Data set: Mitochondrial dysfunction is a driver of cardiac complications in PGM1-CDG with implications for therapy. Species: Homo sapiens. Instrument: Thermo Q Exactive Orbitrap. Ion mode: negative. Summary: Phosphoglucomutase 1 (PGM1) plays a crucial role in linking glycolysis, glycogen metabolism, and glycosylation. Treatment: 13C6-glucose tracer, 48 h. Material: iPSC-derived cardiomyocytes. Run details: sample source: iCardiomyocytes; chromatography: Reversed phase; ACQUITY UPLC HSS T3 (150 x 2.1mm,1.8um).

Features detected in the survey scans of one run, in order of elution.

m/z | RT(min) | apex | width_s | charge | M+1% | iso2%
414.334 | 31.61 | 1.2e6 | 9 | 1 | 25 | -
481.402 | 31.61 | 1.4e6 | 12 | 1 | 31 | -
484.376 | 31.61 | 6.2e5 | 12 | - | - | -
279.233 | 31.63 | 1.4e7 | 12 | 1 | 20 | 2
130.944 | 31.64 | 1.0e7 | 9 | - | - | -
611.509 | 31.64 | 4.9e5 | 12 | 1 | 54 | -
346.286 | 31.65 | 7.6e5 | 6 | - | - | -
471.381 | 31.69 | 5.3e5 | 17 | - | - | -
115.921 | 31.71 | 1.5e7 | 5 | - | - | -
213.078 | 31.71 | 8.4e6 | 253 | - | - | -
114.093 | 31.71 | 1.6e6 | 200 | - | - | -
459.381 | 31.71 | 9.4e5 | 15 | 1 | 28 | -
212.080 | 31.72 | 5.7e5 | 62 | - | - | -
413.291 | 31.73 | 1.5e6 | 8 | 1 | 27 | -
695.312 | 31.74 | 9.3e6 | 9 | 1 | 38 | 10
212.070 | 31.76 | 5.4e5 | 13 | - | - | -
254.371 | 31.77 | 4.9e6 | 8 | - | - | -
279.244 | 31.78 | 1.0e6 | 15 | - | - | -
346.286 | 31.78 | 9.4e5 | 5 | - | - | -
267.233 | 31.80 | 6.4e5 | 15 | - | - | -
130.944 | 31.81 | 9.4e6 | 7 | - | - | -
354.264 | 31.82 | 4.7e5 | 14 | - | - | -
355.296 | 31.84 | 4.4e6 | 10 | 1 | 20 | -
441.370 | 31.87 | 1.2e6 | 15 | 1 | 26 | -
158.119 | 31.88 | 7.0e6 | 62 | - | - | -
381.348 | 31.88 | 1.5e6 | 12 | 1 | 25 | -
445.321 | 31.88 | 4.9e5 | 10 | 1 | 24 | -
87.045 | 31.88 | 1.6e7 | 7 | - | - | -
331.267 | 31.88 | 7.4e6 | 172 | - | - | -
346.286 | 31.88 | 1.0e6 | 6 | - | - | -
487.376 | 31.88 | 9.1e5 | 13 | 1 | 26 | -
393.285 | 31.89 | 8.2e5 | 180 | - | - | -
159.122 | 31.92 | 6.4e5 | 214 | - | - | -
314.270 | 31.92 | 5.0e5 | 13 | - | - | -
419.320 | 31.92 | 5.0e5 | 166 | - | - | -
141.017 | 31.94 | 5.4e6 | 3 | - | - | -
255.233 | 31.94 | 3.8e6 | 4 | - | - | -
455.422 | 31.94 | 6.7e5 | 16 | 1 | 28 | -
486.392 | 31.95 | 9.3e5 | 9 | 1 | 31 | -
329.248 | 31.95 | 8.2e5 | 12 | 1 | 22 | -
426.370 | 31.95 | 5.0e5 | 9 | 1 | 22 | -
345.282 | 31.98 | 5.0e6 | 85 | 1 | 21 | -
457.401 | 31.98 | 2.3e6 | 17 | 1 | 28 | -
141.017 | 31.99 | 5.5e6 | 32 | - | - | -
210.150 | 31.99 | 5.4e6 | 89 | - | - | -
254.371 | 31.99 | 4.5e6 | 8 | - | - | -
286.427 | 31.99 | 3.9e6 | 10 | 1 | 17 | -
285.421 | 31.99 | 1.1e6 | 10 | - | - | -
212.070 | 31.99 | 6.1e5 | 20 | - | - | -
393.348 | 32.00 | 3.5e6 | 7 | 1 | 27 | -
453.370 | 32.00 | 1.4e6 | 13 | 1 | 25 | -
328.285 | 32.01 | 4.8e5 | 9 | - | - | -
439.318 | 32.02 | 2.2e6 | 9 | 1 | 24 | -
108.996 | 32.03 | 1.8e6 | 207 | - | - | -
473.360 | 32.03 | 6.8e5 | 15 | 1 | 30 | -
257.240 | 32.03 | 5.6e5 | 3 | - | - | -
158.119 | 32.04 | 7.1e6 | 125 | - | - | -
337.322 | 32.07 | 4.5e6 | 12 | 1 | 22 | -
213.078 | 32.08 | 8.7e6 | 19 | - | - | -
255.225 | 32.08 | 1.3e6 | 6 | 1 | 27 | -
397.343 | 32.08 | 8.1e5 | 13 | 1 | 25 | -
443.386 | 32.10 | 8.5e5 | 49 | - | - | -
601.524 | 32.11 | 3.1e6 | 13 | - | - | -
337.235 | 32.11 | 2.1e6 | 14 | 1 | 19 | -
110.976 | 32.11 | 1.4e6 | 295 | - | - | -
130.944 | 32.12 | 1.2e7 | 16 | - | - | -
511.474 | 32.12 | 1.1e7 | 6 | 1 | 36 | 6
587.508 | 32.12 | 8.8e6 | 13 | 1 | 37 | 7
367.244 | 32.12 | 1.8e6 | 55 | 1 | 15 | 36
315.253 | 32.12 | 1.7e6 | 10 | 1 | 22 | -
701.594 | 32.12 | 1.6e6 | 13 | 1 | 49 | 12
414.359 | 32.12 | 9.4e5 | 9 | 1 | 32 | -
533.456 | 32.12 | 8.2e5 | 11 | 1 | 35 | -
256.229 | 32.12 | 4.8e5 | 10 | - | - | -
301.238 | 32.13 | 1.2e6 | 9 | 1 | 20 | -
381.259 | 32.13 | 8.3e5 | 21 | 1 | 18 | -
346.286 | 32.13 | 8.0e5 | 12 | - | - | -
365.236 | 32.13 | 5.3e5 | 10 | - | - | -
572.437 | 32.13 | 4.6e5 | 197 | - | - | -
602.527 | 32.14 | 1.2e6 | 13 | 1 | 20 | -
257.240 | 32.15 | 4.0e6 | 8 | 1 | 5 | -
583.353 | 32.15 | 1.1e6 | 184 | 1 | 36 | -
255.226 | 32.16 | 2.3e6 | 12 | - | - | -
523.376 | 32.16 | 1.4e6 | 21 | 1 | 37 | -
526.460 | 32.16 | 7.4e5 | 12 | 1 | 40 | -
254.371 | 32.17 | 3.8e6 | 34 | - | - | -
212.070 | 32.17 | 5.8e5 | 8 | - | - | -
212.070 | 32.17 | 5.5e5 | 6 | - | - | -
532.386 | 32.19 | 1.1e6 | 16 | - | - | -
539.371 | 32.19 | 5.5e5 | 24 | - | - | -
255.242 | 32.20 | 1.4e6 | 8 | - | - | -
116.929 | 32.21 | 3.9e6 | 125 | - | - | -
499.331 | 32.21 | 1.0e6 | 17 | - | - | -
425.338 | 32.22 | 8.5e5 | 17 | 1 | 31 | -
326.269 | 32.24 | 1.1e6 | 8 | 1 | 17 | -
212.081 | 32.24 | 5.0e5 | 7 | - | - | -
305.248 | 32.27 | 9.2e5 | 9 | 1 | 22 | -
346.286 | 32.29 | 7.1e5 | 4 | - | - | -
432.385 | 32.35 | 1.1e6 | 16 | 1 | 37 | -
346.286 | 32.35 | 7.7e5 | 3 | - | - | -
212.080 | 32.37 | 5.5e5 | 10 | - | - | -
339.301 | 32.38 | 8.2e5 | 48 | - | - | -
417.333 | 32.38 | 6.9e5 | 14 | 1 | 22 | 31
885.546 | 32.43 | 1.2e6 | 36 | - | - | -
531.475 | 32.43 | 6.6e5 | 16 | 1 | 35 | -
613.524 | 32.44 | 9.1e5 | 13 | 1 | 37 | -
536.444 | 32.45 | 6.0e5 | 10 | 1 | 42 | -
299.270 | 32.46 | 8.5e5 | 17 | 1 | 20 | -
433.357 | 32.46 | 7.8e5 | 16 | 1 | 28 | 32
212.080 | 32.46 | 5.8e5 | 21 | - | - | -
469.438 | 32.46 | 5.5e5 | 9 | 1 | 33 | -
457.401 | 32.47 | 9.8e6 | 17 | 1 | 27 | 5
325.322 | 32.47 | 6.8e5 | 16 | - | - | -
469.402 | 32.48 | 2.0e6 | 11 | 1 | 29 | -
473.397 | 32.48 | 5.0e5 | 16 | 1 | 28 | -
130.944 | 32.50 | 1.1e7 | 10 | - | - | -
401.338 | 32.50 | 2.0e6 | 16 | 1 | 22 | -
341.317 | 32.50 | 1.5e6 | 13 | 1 | 22 | -
346.286 | 32.51 | 1.0e6 | 11 | - | - | -
438.359 | 32.55 | 4.3e6 | 15 | 1 | 26 | 3
378.337 | 32.55 | 1.5e6 | 14 | 1 | 24 | -
534.465 | 32.55 | 1.0e6 | 11 | 1 | 39 | -
455.422 | 32.56 | 1.2e6 | 13 | 1 | 30 | -
346.286 | 32.56 | 9.0e5 | 2 | - | - | -
454.354 | 32.56 | 7.3e5 | 14 | - | - | -
172.966 | 32.56 | 4.7e5 | 211 | - | - | -
463.328 | 32.57 | 1.2e6 | 181 | - | - | -
353.317 | 32.58 | 4.6e6 | 11 | 1 | 24 | -
415.306 | 32.59 | 1.4e6 | 10 | 1 | 28 | -
394.333 | 32.60 | 8.1e5 | 12 | 1 | 29 | -
329.199 | 32.61 | 6.0e5 | 10 | 1 | 19 | -
345.282 | 32.64 | 5.5e6 | 17 | 1 | 20 | -
212.070 | 32.65 | 6.3e5 | 50 | - | - | -
254.371 | 32.66 | 3.0e6 | 8 | - | - | -
513.347 | 32.67 | 1.7e6 | 19 | 1 | 30 | -
492.406 | 32.67 | 9.6e5 | 10 | 1 | 30 | -
115.921 | 32.68 | 1.5e7 | 6 | - | - | -
537.392 | 32.68 | 4.0e6 | 19 | 1 | 31 | -
553.386 | 32.69 | 2.3e6 | 18 | 1 | 34 | -
456.389 | 32.69 | 1.2e6 | 12 | - | - | -
346.286 | 32.69 | 1.0e6 | 3 | - | - | -
487.376 | 32.69 | 7.7e5 | 21 | 1 | 28 | -
539.371 | 32.69 | 5.1e5 | 17 | 1 | 29 | -
395.364 | 32.72 | 5.1e6 | 10 | 1 | 25 | 3
455.386 | 32.72 | 4.2e6 | 12 | - | - | -
346.286 | 32.72 | 1.0e6 | 3 | - | - | -
130.944 | 32.73 | 9.6e6 | 7 | - | - | -
431.341 | 32.73 | 9.8e5 | 9 | 1 | 23 | 29
212.080 | 32.80 | 5.7e5 | 18 | - | - | -
526.460 | 32.81 | 1.4e6 | 26 | - | - | -
115.921 | 32.82 | 1.4e7 | 3 | - | - | -
269.248 | 32.82 | 2.3e6 | 14 | 1 | 18 | -
75.009 | 32.82 | 8.8e5 | 31 | - | - | -
254.371 | 32.83 | 3.0e6 | 103 | - | - | -
424.391 | 32.85 | 8.2e5 | 17 | 1 | 26 | -
130.944 | 32.86 | 9.6e6 | 20 | - | - | -
335.270 | 32.86 | 9.8e5 | 12 | 1 | 20 | -
279.244 | 32.87 | 8.5e5 | 29 | 1 | 22 | -
515.344 | 32.87 | 4.9e5 | 20 | - | - | -
457.365 | 32.88 | 6.0e5 | 23 | 1 | 27 | -
346.286 | 32.90 | 1.0e6 | 9 | - | - | -
886.540 | 32.93 | 1.0e6 | 24 | - | - | -
469.365 | 32.93 | 6.0e5 | 34 | - | - | -
115.921 | 32.94 | 1.6e7 | 5 | - | - | -
345.282 | 32.94 | 5.8e6 | 20 | 1 | 18 | -
887.544 | 32.96 | 5.4e5 | 24 | - | - | -
115.921 | 33.00 | 1.7e7 | 6 | - | - | -
346.286 | 33.04 | 1.1e6 | 5 | - | - | -
469.438 | 33.05 | 1.4e6 | 12 | - | - | -
212.081 | 33.05 | 6.4e5 | 10 | - | - | -
346.286 | 33.09 | 1.0e6 | 3 | - | - | -
471.381 | 33.12 | 7.8e5 | 13 | 1 | 26 | -
346.286 | 33.13 | 1.1e6 | 2 | - | - | -
212.070 | 33.13 | 6.6e5 | 16 | - | - | -
411.359 | 33.13 | 5.3e5 | 10 | 1 | 26 | -
115.921 | 33.14 | 1.5e7 | 5 | - | - | -
130.944 | 33.14 | 8.9e6 | 3 | - | - | -
697.439 | 33.15 | 5.8e5 | 157 | - | - | -
345.282 | 33.20 | 6.1e6 | 60 | 1 | 19 | -
112.002 | 33.20 | 8.7e5 | 381 | - | - | -
115.921 | 33.21 | 1.6e7 | 3 | - | - | -
406.308 | 33.23 | 2.4e6 | 195 | - | - | -
123.012 | 33.24 | 9.3e5 | 194 | - | - | -
212.080 | 33.24 | 5.9e5 | 17 | - | - | -
115.921 | 33.25 | 1.6e7 | 6 | - | - | -
332.270 | 33.25 | 1.4e6 | 172 | - | - | -
75.009 | 33.25 | 8.0e5 | 12 | - | - | -
212.070 | 33.25 | 6.0e5 | 17 | - | - | -
468.454 | 33.28 | 1.1e6 | 33 | - | - | -
529.479 | 33.28 | 9.6e5 | 28 | 1 | 19 | -
112.052 | 33.28 | 7.9e5 | 244 | - | - | -
504.431 | 33.30 | 4.7e5 | 28 | - | - | -
369.348 | 33.31 | 5.1e5 | 20 | - | - | -
429.370 | 33.32 | 1.4e6 | 22 | 1 | 25 | -
405.304 | 33.33 | 1.2e7 | 199 | - | - | -
528.475 | 33.33 | 3.2e6 | 27 | - | - | -
445.354 | 33.33 | 1.6e6 | 101 | - | - | -
705.552 | 33.33 | 6.8e5 | 90 | - | - | -
210.060 | 33.33 | 5.1e5 | 210 | - | - | -
215.074 | 33.33 | 4.8e5 | 220 | - | - | -
75.009 | 33.35 | 1.2e6 | 8 | - | - | -
527.463 | 33.36 | 4.6e5 | 13 | - | - | -
506.379 | 33.37 | 1.4e6 | 167 | - | - | -
492.406 | 33.37 | 9.1e5 | 12 | 1 | 31 | -
115.921 | 33.40 | 1.4e7 | 2 | - | - | -
346.286 | 33.41 | 1.1e6 | 12 | - | - | -
130.944 | 33.44 | 8.9e6 | 3 | - | - | -
509.433 | 33.44 | 5.5e5 | 23 | 1 | 34 | -
452.386 | 33.45 | 3.3e6 | 12 | - | - | -
392.364 | 33.47 | 2.2e6 | 12 | 1 | 25 | -
346.286 | 33.48 | 1.1e6 | 3 | - | - | -
505.375 | 33.49 | 5.2e6 | 189 | - | - | -
453.389 | 33.49 | 1.0e6 | 10 | - | - | -
212.080 | 33.49 | 6.3e5 | 18 | - | - | -
346.286 | 33.51 | 1.1e6 | 6 | - | - | -
130.944 | 33.52 | 8.8e6 | 6 | - | - | -
115.921 | 33.54 | 1.6e7 | 8 | - | - | -
75.009 | 33.54 | 8.6e5 | 6 | - | - | -
214.071 | 33.57 | 4.1e6 | 348 | - | - | -
210.150 | 33.62 | 4.6e6 | 36 | - | - | -
212.070 | 33.64 | 7.3e5 | 18 | - | - | -
213.078 | 33.67 | 9.5e6 | 33 | - | - | -
629.555 | 33.67 | 1.3e6 | 13 | - | - | -
564.476 | 33.67 | 6.0e5 | 38 | 1 | 38 | -
329.269 | 33.69 | 6.2e5 | 13 | - | - | -
130.944 | 33.70 | 1.1e7 | 12 | - | - | -
156.013 | 33.70 | 3.3e6 | 646 | - | - | -
615.540 | 33.70 | 3.2e6 | 13 | 1 | 39 | 8
567.537 | 33.71 | 2.3e6 | 9 | 1 | 40 | 9
365.267 | 33.71 | 1.4e6 | 23 | - | - | -
729.625 | 33.71 | 7.2e5 | 12 | 1 | 47 | -
212.071 | 33.71 | 5.7e5 | 5 | - | - | -
630.558 | 33.71 | 5.5e5 | 12 | - | - | -
343.285 | 33.71 | 5.1e5 | 13 | - | - | -
589.519 | 33.71 | 4.9e5 | 12 | - | - | -
213.075 | 33.73 | 6.6e5 | 236 | - | - | -
75.009 | 33.74 | 8.9e5 | 13 | - | - | -
283.273 | 33.76 | 6.7e5 | 8 | - | - | -
242.176 | 33.81 | 5.0e5 | 16 | - | - | -
408.348 | 33.83 | 7.6e5 | 12 | 1 | 28 | -
75.009 | 33.86 | 8.8e5 | 9 | - | - | -
141.017 | 33.88 | 8.1e6 | 86 | - | - | -
212.070 | 33.92 | 6.0e5 | 17 | - | - | -
130.944 | 33.93 | 1.0e7 | 8 | - | - | -
212.080 | 33.97 | 5.8e5 | 20 | - | - | -
542.454 | 33.97 | 4.9e5 | 19 | 1 | 37 | -
75.009 | 33.99 | 8.1e5 | 4 | - | - | -
141.017 | 34.03 | 1.1e7 | 9 | - | - | -
75.009 | 34.03 | 7.3e5 | 2 | - | - | -
346.286 | 34.03 | 5.7e5 | 5 | - | - | -
141.017 | 34.05 | 1.2e7 | 2 | - | - | -
141.017 | 34.07 | 1.3e7 | 2 | - | - | -
212.081 | 34.07 | 5.2e5 | 15 | - | - | -
242.213 | 34.08 | 7.0e5 | 10 | - | - | -
578.491 | 34.12 | 4.7e6 | 20 | - | - | -
594.486 | 34.12 | 1.1e6 | 19 | 1 | 39 | -
130.944 | 34.13 | 1.1e7 | 9 | - | - | -
75.009 | 34.13 | 1.1e6 | 26 | - | - | -
87.045 | 34.14 | 1.5e7 | 2 | - | - | -
554.446 | 34.15 | 5.6e5 | 20 | 1 | 43 | 32
158.119 | 34.17 | 6.2e6 | 12 | - | - | -
579.495 | 34.17 | 1.7e6 | 20 | - | - | -
650.421 | 34.17 | 6.1e5 | 23 | - | - | -
212.070 | 34.21 | 5.7e5 | 27 | - | - | -
87.045 | 34.22 | 1.6e7 | 29 | - | - | -
213.078 | 34.22 | 8.6e6 | 38 | - | - | -
212.071 | 34.26 | 6.4e5 | 22 | - | - | -
130.944 | 34.30 | 1.2e7 | 10 | - | - | -
158.119 | 34.30 | 6.0e6 | 8 | - | - | -
308.148 | 34.31 | 7.7e5 | 33 | - | - | -
96.960 | 34.32 | 1.4e6 | 31 | - | - | -
169.018 | 34.33 | 9.7e5 | 71 | - | - | -
145.014 | 34.33 | 8.6e5 | 53 | - | - | -
236.971 | 34.33 | 6.9e5 | 43 | - | - | -
96.970 | 34.36 | 8.2e5 | 28 | - | - | -
223.020 | 34.38 | 4.6e6 | 7 | - | - | -
158.119 | 34.39 | 5.3e6 | 11 | - | - | -
234.976 | 34.40 | 1.9e6 | 41 | - | - | -
155.002 | 34.42 | 1.0e6 | 25 | - | - | -
130.944 | 34.43 | 1.3e7 | 17 | 1 | 1 | 1
127.001 | 34.46 | 8.0e6 | 10 | - | - | -
113.022 | 34.46 | 5.6e6 | 29 | 1 | 4 | -
99.007 | 34.46 | 1.7e6 | 25 | - | - | -
141.014 | 34.46 | 5.6e5 | 11 | - | - | -
171.028 | 34.46 | 4.8e5 | 34 | - | - | -
116.929 | 34.47 | 6.6e6 | 35 | - | - | -
169.012 | 34.47 | 9.9e5 | 21 | - | - | -
134.047 | 34.49 | 8.4e5 | 53 | - | - | -
157.012 | 34.49 | 6.3e5 | 34 | - | - | -
178.973 | 34.50 | 5.0e5 | 15 | - | - | -
183.028 | 34.50 | 4.8e5 | 18 | - | - | -
212.081 | 34.50 | 4.7e5 | 16 | - | - | -
127.001 | 34.51 | 1.0e7 | 4 | - | - | -
100.934 | 34.51 | 5.6e6 | 188 | - | - | -
185.043 | 34.51 | 1.1e6 | 22 | - | - | -
316.978 | 34.51 | 5.5e5 | 19 | - | - | -
176.976 | 34.51 | 5.5e5 | 10 | - | - | -
240.122 | 34.51 | 5.4e5 | 19 | - | - | -
204.971 | 34.52 | 9.2e5 | 10 | - | - | -
218.986 | 34.52 | 7.8e5 | 10 | - | - | -
195.025 | 34.52 | 5.2e5 | 18 | - | - | -
181.010 | 34.53 | 4.0e6 | 17 | 1 | 5 | -
169.048 | 34.54 | 4.3e6 | 31 | 1 | 8 | -
166.994 | 34.54 | 7.6e5 | 12 | - | - | -
246.981 | 34.55 | 1.5e6 | 10 | 1 | 7 | -
112.986 | 34.55 | 7.9e5 | 33 | - | - | -
232.966 | 34.55 | 4.6e5 | 9 | - | - | -
221.002 | 34.56 | 7.2e5 | 10 | - | - | -
249.033 | 34.56 | 5.7e5 | 10 | - | - | -
275.010 | 34.56 | 5.5e5 | 8 | - | - | -
291.044 | 34.56 | 4.9e5 | 10 | - | - | -
251.051 | 34.58 | 1.7e6 | 21 | 1 | 8 | -
235.018 | 34.58 | 1.5e6 | 10 | - | - | -
328.984 | 34.58 | 5.5e5 | 8 | - | - | -
291.007 | 34.59 | 4.3e6 | 4 | - | - | -
303.005 | 34.59 | 2.0e6 | 9 | 1 | 7 | -
248.997 | 34.59 | 1.7e6 | 12 | 1 | 6 | -
317.020 | 34.59 | 1.3e6 | 9 | 1 | 9 | -
288.989 | 34.59 | 6.8e5 | 8 | - | - | -
116.973 | 34.59 | 5.6e5 | 25 | - | - | -
373.046 | 34.59 | 4.8e5 | 8 | - | - | -
330.999 | 34.60 | 2.0e6 | 12 | 1 | 10 | -
443.014 | 34.60 | 6.4e5 | 9 | - | - | -
501.019 | 34.60 | 6.3e5 | 9 | - | - | -
155.033 | 34.60 | 4.8e5 | 31 | - | - | -
345.015 | 34.61 | 7.2e6 | 5 | 1 | 9 | 2
209.004 | 34.61 | 3.3e6 | 27 | 1 | 6 | -
141.020 | 34.61 | 9.9e5 | 3 | - | - | -
413.003 | 34.61 | 9.6e5 | 10 | - | - | -
358.994 | 34.61 | 4.8e5 | 17 | - | - | -
263.012 | 34.62 | 7.6e6 | 13 | 1 | 7 | -
277.028 | 34.62 | 2.5e6 | 13 | 1 | 8 | -
359.030 | 34.62 | 1.0e6 | 10 | - | - | -
385.008 | 34.62 | 8.8e5 | 8 | - | - | -
665.026 | 34.62 | 5.2e5 | 10 | - | - | -
276.991 | 34.62 | 5.0e5 | 20 | - | - | -
441.035 | 34.62 | 4.8e5 | 10 | - | - | -
427.019 | 34.63 | 3.0e6 | 13 | 1 | 11 | -
485.025 | 34.63 | 1.9e6 | 13 | - | - | -
567.028 | 34.63 | 1.7e6 | 12 | - | - | -
333.054 | 34.63 | 1.1e6 | 16 | 1 | 13 | -
509.023 | 34.63 | 9.8e5 | 13 | 1 | 15 | -
403.021 | 34.63 | 8.0e5 | 12 | 1 | 11 | -
583.023 | 34.63 | 6.8e5 | 9 | 1 | 20 | -
553.012 | 34.63 | 5.5e5 | 11 | - | - | -
471.009 | 34.63 | 5.4e5 | 10 | - | - | -
127.001 | 34.65 | 1.2e7 | 13 | - | - | -
119.035 | 34.65 | 3.1e6 | 31 | - | - | -
87.045 | 34.65 | 1.2e7 | 7 | - | - | -
291.007 | 34.65 | 5.8e6 | 17 | - | - | -
127.997 | 34.65 | 5.3e5 | 22 | - | - | -
373.010 | 34.66 | 3.7e6 | 17 | 1 | 11 | -
415.057 | 34.66 | 8.2e5 | 15 | - | - | -
731.033 | 34.66 | 6.8e5 | 12 | 1 | 23 | -
455.014 | 34.67 | 2.0e6 | 16 | 1 | 12 | -
715.038 | 34.67 | 1.2e6 | 13 | - | - | -
649.031 | 34.67 | 1.0e6 | 12 | 1 | 20 | -
497.061 | 34.67 | 6.5e5 | 13 | - | - | -
813.034 | 34.67 | 4.6e5 | 10 | - | - | -
469.030 | 34.68 | 8.9e6 | 15 | - | - | -
551.033 | 34.68 | 3.6e6 | 14 | 1 | 16 | 5
797.040 | 34.68 | 4.6e5 | 13 | - | - | -
470.033 | 34.71 | 1.2e6 | 15 | 1 | 24 | -
537.017 | 34.71 | 1.0e6 | 16 | - | - | -
619.020 | 34.71 | 6.7e5 | 15 | - | - | -
130.944 | 34.72 | 9.7e6 | 9 | - | - | -
633.036 | 34.72 | 1.8e6 | 14 | - | - | -
116.929 | 34.73 | 4.1e6 | 16 | - | - | -
116.921 | 34.73 | 2.4e6 | 14 | - | - | -
143.021 | 34.73 | 1.5e6 | 28 | - | - | -
87.045 | 34.80 | 1.1e7 | 13 | - | - | -
119.035 | 34.80 | 3.2e6 | 6 | - | - | -
115.921 | 34.82 | 1.7e7 | 4 | - | - | -
130.944 | 34.85 | 8.7e6 | 5 | - | - | -
119.035 | 34.86 | 3.3e6 | 10 | - | - | -
320.996 | 34.91 | 5.0e5 | 15 | - | - | -
87.045 | 34.93 | 8.8e6 | 3 | - | - | -
130.944 | 34.93 | 7.7e6 | 6 | - | - | -
447.035 | 34.95 | 5.9e5 | 12 | 1 | 20 | 14
365.031 | 34.98 | 1.2e6 | 12 | 1 | 10 | 14
283.028 | 34.99 | 2.9e6 | 15 | 1 | 5 | 15
130.944 | 35.04 | 6.9e6 | 10 | - | - | -
399.980 | 35.05 | 6.4e5 | 64 | - | - | -
201.026 | 35.06 | 1.2e7 | 18 | 1 | 6 | 14
202.026 | 35.06 | 1.5e6 | 18 | 1 | 17 | -
187.010 | 35.06 | 8.0e5 | 18 | 1 | 13 | -
158.939 | 35.07 | 3.8e6 | 5 | - | - | -
156.991 | 35.07 | 1.5e6 | 43 | - | - | -
398.982 | 35.07 | 5.6e5 | 45 | - | - | -
381.009 | 35.10 | 4.9e5 | 26 | - | - | -
119.035 | 35.11 | 3.4e6 | 8 | - | - | -
221.958 | 35.12 | 4.9e5 | 3 | - | - | -
345.996 | 35.15 | 5.0e5 | 28 | - | - | -
303.986 | 35.19 | 5.8e5 | 24 | - | - | -
115.921 | 35.23 | 1.0e7 | 9 | - | - | -
119.035 | 35.23 | 3.2e6 | 12 | - | - | -
299.006 | 35.23 | 2.4e6 | 30 | 1 | 8 | -
314.978 | 35.23 | 1.8e6 | 29 | 1 | 8 | -
235.999 | 35.30 | 2.0e6 | 25 | 1 | 7 | -
263.994 | 35.32 | 8.0e6 | 25 | 1 | 7 | 2
